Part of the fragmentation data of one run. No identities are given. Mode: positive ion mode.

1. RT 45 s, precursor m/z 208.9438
add_peak(84.960, 5)
add_peak(93.070, 5)
add_peak(95.085, 4)
add_peak(103.055, 5)
add_peak(107.085, 5)
add_peak(133.101, 4)
add_peak(135.081, 5)
add_peak(149.060, 13)
add_peak(149.096, 5)
add_peak(151.112, 5)
add_peak(177.055, 16)
add_peak(185.928, 31)
add_peak(186.935, 6)
add_peak(191.070, 7)
add_peak(191.107, 6)
add_peak(191.143, 6)
add_peak(203.939, 100)
add_peak(208.943, 42)

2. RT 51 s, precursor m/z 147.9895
add_peak(84.960, 9)
add_peak(88.953, 100)
add_peak(102.022, 1)
add_peak(102.970, 2)
add_peak(106.963, 25)
add_peak(107.001, 1)
add_peak(124.974, 11)
add_peak(128.019, 4)
add_peak(130.017, 5)
add_peak(142.984, 1)
add_peak(147.990, 2)

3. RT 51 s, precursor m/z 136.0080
add_peak(82.014, 2)
add_peak(84.960, 100)
add_peak(85.963, 6)
add_peak(86.956, 5)
add_peak(86.964, 3)
add_peak(86.993, 2)
add_peak(100.024, 11)
add_peak(101.025, 1)
add_peak(102.970, 24)
add_peak(103.974, 1)
add_peak(105.003, 6)
add_peak(110.009, 4)
add_peak(118.035, 4)
add_peak(120.981, 11)
add_peak(123.014, 1)
add_peak(125.986, 2)
add_peak(128.019, 44)
add_peak(129.020, 5)

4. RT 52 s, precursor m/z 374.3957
add_peak(84.960, 12)
add_peak(102.970, 2)
add_peak(158.928, 10)
add_peak(176.938, 17)
add_peak(186.923, 5)
add_peak(194.949, 5)
add_peak(204.933, 17)
add_peak(214.917, 15)
add_peak(222.944, 7)
add_peak(232.928, 100)
add_peak(233.932, 1)
add_peak(250.939, 58)
add_peak(255.944, 2)
add_peak(344.875, 3)
add_peak(362.886, 13)

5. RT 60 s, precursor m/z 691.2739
add_peak(82.065, 6)
add_peak(84.044, 5)
add_peak(95.892, 5)
add_peak(110.060, 65)
add_peak(125.071, 100)
add_peak(169.097, 6)
add_peak(187.108, 30)
add_peak(294.779, 6)

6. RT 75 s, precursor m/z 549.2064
add_peak(86.097, 10)
add_peak(104.107, 4)
add_peak(125.000, 5)
add_peak(184.073, 100)
add_peak(328.115, 21)
add_peak(549.206, 5)

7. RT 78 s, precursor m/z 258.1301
add_peak(140.068, 1)
add_peak(155.068, 30)
add_peak(171.063, 100)
add_peak(187.108, 2)
add_peak(258.131, 56)

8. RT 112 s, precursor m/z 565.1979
add_peak(86.097, 13)
add_peak(94.900, 1)
add_peak(104.107, 2)
add_peak(125.000, 7)
add_peak(184.073, 100)
add_peak(328.115, 17)
add_peak(405.297, 1)
add_peak(467.546, 1)
add_peak(531.613, 1)

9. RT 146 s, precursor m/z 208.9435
add_peak(93.070, 3)
add_peak(99.044, 3)
add_peak(107.085, 3)
add_peak(121.065, 6)
add_peak(123.081, 3)
add_peak(133.101, 4)
add_peak(145.028, 4)
add_peak(149.060, 5)
add_peak(149.096, 4)
add_peak(151.112, 3)
add_peak(177.055, 11)
add_peak(185.928, 39)
add_peak(186.935, 5)
add_peak(191.070, 4)
add_peak(191.144, 3)
add_peak(194.941, 4)
add_peak(203.938, 100)
add_peak(208.943, 39)

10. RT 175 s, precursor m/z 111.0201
add_peak(79.018, 100)
add_peak(83.049, 4)
add_peak(88.004, 75)
add_peak(88.023, 49)
add_peak(97.010, 42)
add_peak(106.015, 2)

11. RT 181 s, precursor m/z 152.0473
add_peak(88.004, 1)
add_peak(92.950, 1)
add_peak(101.025, 1)
add_peak(110.060, 2)
add_peak(117.091, 3)
add_peak(124.076, 3)
add_peak(124.084, 1)
add_peak(129.020, 3)
add_peak(135.102, 1)
add_peak(152.047, 100)

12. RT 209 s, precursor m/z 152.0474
add_peak(79.054, 1)
add_peak(84.044, 1)
add_peak(84.960, 1)
add_peak(101.025, 1)
add_peak(102.949, 1)
add_peak(106.004, 1)
add_peak(106.065, 3)
add_peak(107.960, 1)
add_peak(110.060, 1)
add_peak(117.091, 1)
add_peak(124.076, 23)
add_peak(129.021, 3)
add_peak(135.101, 1)
add_peak(146.998, 1)
add_peak(152.047, 100)
